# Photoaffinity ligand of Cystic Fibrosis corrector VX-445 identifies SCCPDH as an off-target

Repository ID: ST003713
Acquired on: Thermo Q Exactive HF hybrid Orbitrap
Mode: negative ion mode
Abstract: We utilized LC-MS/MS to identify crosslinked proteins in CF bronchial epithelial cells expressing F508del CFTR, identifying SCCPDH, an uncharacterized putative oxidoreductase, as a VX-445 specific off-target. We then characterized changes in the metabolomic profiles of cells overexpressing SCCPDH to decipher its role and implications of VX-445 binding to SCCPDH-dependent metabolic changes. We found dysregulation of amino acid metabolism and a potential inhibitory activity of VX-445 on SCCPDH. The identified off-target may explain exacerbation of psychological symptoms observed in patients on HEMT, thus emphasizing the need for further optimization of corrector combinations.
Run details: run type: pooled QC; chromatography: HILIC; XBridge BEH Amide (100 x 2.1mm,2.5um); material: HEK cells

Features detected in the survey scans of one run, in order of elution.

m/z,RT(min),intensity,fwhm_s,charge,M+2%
132.980,10.31,6.2e4,1,-,-
174.956,10.31,2.4e5,6,-,-
235.926,10.32,7.5e4,7,-,-
132.980,10.33,1.1e5,1,-,-
86.994,10.33,3.0e4,2,-,-
307.907,10.33,5.5e4,4,-,-
392.905,10.33,3.4e4,5,1,37
89.024,10.34,2.5e5,2,-,-
78.959,10.34,2.2e5,7,-,-
134.046,10.34,8.9e4,28,-,-
264.927,10.34,4.6e4,4,1,22
174.955,10.34,2.5e5,5,-,-
289.949,10.34,1.4e5,4,-,-
210.950,10.34,1.3e5,3,-,-
164.944,10.34,1.0e5,3,-,-
106.040,10.34,6.0e4,1,-,-
288.937,10.34,5.0e4,9,-,-
291.947,10.34,4.3e4,4,-,-
207.931,10.34,2.7e4,4,-,-
148.949,10.35,6.0e4,6,1,27
304.909,10.35,3.8e4,6,-,-
340.946,10.35,2.9e4,7,-,-
262.930,10.35,8.8e4,4,1,-
501.921,10.35,7.0e4,4,-,-
502.917,10.35,5.6e4,4,1,-
120.954,10.35,3.8e4,9,-,-
614.901,10.35,3.4e4,3,1,72
244.964,10.35,3.2e4,6,-,-
306.910,10.35,2.6e4,6,-,-
166.941,10.35,2.5e4,3,-,-
226.966,10.35,5.4e4,7,-,-
173.926,10.35,4.7e4,6,-,-
290.950,10.35,3.3e4,4,-,-
129.936,10.35,2.7e4,7,-,-
102.988,10.36,8.3e4,9,-,-
192.939,10.36,4.1e4,8,-,-
158.940,10.36,2.5e4,7,-,-
500.920,10.36,1.0e5,5,-,-
175.968,10.36,5.1e4,6,-,-
742.802,10.36,2.8e4,6,-,-
